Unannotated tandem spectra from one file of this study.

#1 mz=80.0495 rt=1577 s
{[80.0494,9999]}
